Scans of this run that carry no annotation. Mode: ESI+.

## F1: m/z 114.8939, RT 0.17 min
72.081:100 74.096:36 79.054:68 96.081:35 97.065:29

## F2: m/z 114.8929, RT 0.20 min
72.081:100 74.096:48 79.054:51

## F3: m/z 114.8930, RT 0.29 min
54.993:34 55.053:34 69.035:32 69.909:32 72.081:100 74.096:68 79.054:86 96.081:78

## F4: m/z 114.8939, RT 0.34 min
50.053:29 62.962:30 66.953:31 72.081:100 74.096:38 79.054:80 96.081:55 97.065:28 101.003:29 102.964:25

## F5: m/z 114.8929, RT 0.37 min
72.081:96 74.096:44 79.054:100 96.081:53

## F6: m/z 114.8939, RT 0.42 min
67.010:26 69.070:41 72.081:100 74.096:55 79.054:99 85.037:28 96.080:46 97.065:32

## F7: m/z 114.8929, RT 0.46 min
72.081:79 79.054:100 96.081:59 97.065:23

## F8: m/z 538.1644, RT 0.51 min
91.057:13 149.045:24 167.055:32 283.048:11 299.061:85 300.061:42 301.058:100 346.973:19 417.034:25 505.105:26

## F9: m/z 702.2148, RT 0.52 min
73.047:31 91.057:32 223.063:38 225.042:41 285.009:69 299.061:68 355.069:100 359.027:60 371.100:50 429.088:53

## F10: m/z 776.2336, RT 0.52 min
73.047:40 91.057:33 223.063:29 225.042:34 285.009:74 299.061:92 355.069:100 359.027:61 371.100:53 429.088:32

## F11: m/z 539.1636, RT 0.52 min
91.057:18 149.045:24 167.055:35 299.061:64 300.061:88 301.058:100 302.058:73 347.973:17 418.034:26 506.105:38

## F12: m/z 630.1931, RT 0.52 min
73.047:45 91.057:38 223.063:50 225.042:47 285.009:66 287.006:35 299.061:59 355.069:100 357.066:82 373.099:37

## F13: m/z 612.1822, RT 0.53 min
73.047:32 91.057:33 239.094:36 285.009:41 287.006:32 299.061:30 301.058:24 355.069:67 356.069:41 357.066:100

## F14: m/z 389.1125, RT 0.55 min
112.895:76 114.893:35 139.915:27 167.055:35 223.063:65 225.042:100 266.970:17 283.029:19 299.061:56 370.104:18

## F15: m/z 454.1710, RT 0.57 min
69.054:5 104.098:6 112.896:33 114.893:15 160.901:7 454.170:100

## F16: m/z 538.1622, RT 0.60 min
73.047:18 112.896:16 149.045:35 167.055:33 299.061:88 300.061:41 301.057:100 346.973:21 417.033:28 505.103:29

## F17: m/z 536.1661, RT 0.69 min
73.047:9 149.045:15 167.055:18 239.094:7 281.050:13 299.061:100 344.975:15 359.028:7 415.036:13 503.106:12

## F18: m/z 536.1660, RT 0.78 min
73.047:9 149.044:13 167.055:20 239.094:8 281.050:13 283.030:8 299.061:100 344.975:15 415.036:11 503.106:9

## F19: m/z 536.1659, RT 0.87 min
112.895:9 149.044:20 167.055:24 281.050:13 283.030:8 299.061:100 344.976:14 359.028:11 415.034:15 503.108:14

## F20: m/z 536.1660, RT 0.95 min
73.047:6 112.896:13 149.044:16 167.055:16 225.042:7 281.051:11 299.061:100 344.976:13 415.036:14 503.108:12

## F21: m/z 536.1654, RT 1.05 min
73.047:10 112.896:19 149.045:13 167.055:21 225.042:6 281.050:11 299.061:100 344.976:10 415.037:11 503.107:8

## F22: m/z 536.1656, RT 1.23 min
73.047:16 112.896:19 149.044:17 167.055:27 281.050:15 299.061:100 344.977:14 359.028:12 415.034:11 503.107:13

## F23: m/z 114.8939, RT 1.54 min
72.081:100 79.054:82 96.081:60

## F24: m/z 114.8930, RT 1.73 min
72.081:100 74.096:31 79.054:80 86.921:25 96.081:70 113.050:33

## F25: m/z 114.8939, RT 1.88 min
69.070:49 72.081:83 73.065:27 74.096:37 79.054:100 96.081:69

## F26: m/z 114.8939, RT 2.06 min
53.923:32 68.882:31 69.070:48 70.065:41 72.081:100 74.096:27 79.054:91 96.081:55

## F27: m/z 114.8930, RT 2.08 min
69.070:25 70.065:52 72.081:100 74.060:27 74.097:26 79.054:94 96.081:33 108.028:27 114.893:28

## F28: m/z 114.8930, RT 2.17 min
69.070:58 70.065:70 72.081:90 79.054:100 96.081:86 114.893:30

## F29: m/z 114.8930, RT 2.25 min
69.070:46 70.065:30 72.081:77 74.096:39 76.942:26 79.054:100 96.081:80 97.065:27 101.122:28 114.893:34

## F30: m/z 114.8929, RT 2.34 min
63.982:27 72.081:77 79.054:100 95.049:29 96.080:80 97.065:32 103.965:26

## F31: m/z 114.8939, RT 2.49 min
64.927:29 68.068:32 69.070:68 72.081:100 74.060:34 74.096:36 79.054:69 96.081:82

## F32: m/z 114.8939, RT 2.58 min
51.015:30 51.048:31 57.951:37 67.054:32 69.070:55 72.081:94 74.060:36 74.096:54 79.054:100 96.081:59

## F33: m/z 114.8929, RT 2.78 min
50.033:28 58.917:27 69.070:75 70.065:55 72.081:97 74.096:38 79.054:95 96.081:100 97.065:32 102.864:28

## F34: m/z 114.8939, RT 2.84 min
69.070:40 72.081:100 79.054:81 96.081:73

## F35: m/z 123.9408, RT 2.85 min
67.906:32 82.052:66 83.060:100 94.886:32

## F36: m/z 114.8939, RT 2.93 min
72.081:68 74.096:39 79.054:100 96.081:74

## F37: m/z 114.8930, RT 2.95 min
69.070:40 72.081:72 74.096:43 79.054:100 81.892:26 83.984:28 96.081:89

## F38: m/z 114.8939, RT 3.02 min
69.070:32 72.081:100 79.054:90 96.081:100 97.065:47

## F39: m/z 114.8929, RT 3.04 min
67.054:36 69.070:51 72.081:89 74.096:52 79.054:100 83.004:28 96.081:53 97.065:31 114.893:36

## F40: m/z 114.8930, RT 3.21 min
53.986:27 72.081:72 74.060:40 79.054:100 96.081:88 97.065:29 114.892:39

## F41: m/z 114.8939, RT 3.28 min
60.917:26 69.070:31 72.081:100 74.096:36 79.054:95 96.081:68 114.893:24

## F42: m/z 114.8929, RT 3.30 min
72.081:100 74.060:37 79.054:96 96.081:86 106.091:27

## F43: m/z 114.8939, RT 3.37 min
53.050:27 69.070:37 69.897:26 72.081:94 74.060:28 79.054:100 96.081:79

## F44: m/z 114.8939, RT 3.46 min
69.070:62 72.081:85 73.895:36 79.054:87 96.081:100 114.893:42

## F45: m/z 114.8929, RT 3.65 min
58.990:27 62.028:29 69.070:32 72.081:88 74.060:36 74.096:28 79.054:100 96.081:78

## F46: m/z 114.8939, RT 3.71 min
52.938:36 56.033:35 69.070:38 72.081:100 76.947:28 79.054:90 86.061:28 96.081:53 108.855:34

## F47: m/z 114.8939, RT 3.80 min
63.073:28 69.070:28 72.081:100 79.054:81 96.081:82

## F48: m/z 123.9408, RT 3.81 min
62.028:33 82.052:58 83.060:100 96.044:31 107.060:50

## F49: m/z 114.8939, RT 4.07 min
69.070:32 72.081:66 79.054:100 96.081:57

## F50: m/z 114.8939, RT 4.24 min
69.070:52 72.081:100 79.054:86 95.049:36 96.081:55 97.893:30

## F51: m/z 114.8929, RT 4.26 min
67.054:30 69.070:67 72.081:96 79.054:100 96.081:85 97.065:32

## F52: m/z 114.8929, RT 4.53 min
69.070:40 72.081:54 74.096:25 79.054:100 96.081:66 97.065:28

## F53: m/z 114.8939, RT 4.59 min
72.081:58 74.060:39 74.096:27 74.967:26 79.050:25 79.054:100 96.081:43 111.936:28

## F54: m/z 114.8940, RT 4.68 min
69.070:48 70.937:26 72.005:26 72.081:57 74.097:30 79.054:100 96.081:74 106.100:30

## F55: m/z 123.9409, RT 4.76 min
82.052:50 83.060:100 88.954:25

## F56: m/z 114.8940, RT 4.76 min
69.070:43 72.081:100 78.000:32 79.054:88 93.890:39 96.081:85 97.857:30

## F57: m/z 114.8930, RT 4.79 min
54.968:27 69.070:47 72.081:79 73.062:25 79.054:91 92.082:25 96.081:100 97.065:34

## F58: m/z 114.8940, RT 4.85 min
50.013:26 60.997:26 72.081:92 79.054:100 96.081:58

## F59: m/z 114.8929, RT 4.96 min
51.000:32 69.070:61 72.081:61 74.096:48 79.054:100 96.081:84 103.965:31 114.894:37

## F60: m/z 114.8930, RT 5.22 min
54.931:26 72.081:100 79.054:83 96.081:70

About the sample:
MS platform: Thermo Fusion
Run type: blank
Project: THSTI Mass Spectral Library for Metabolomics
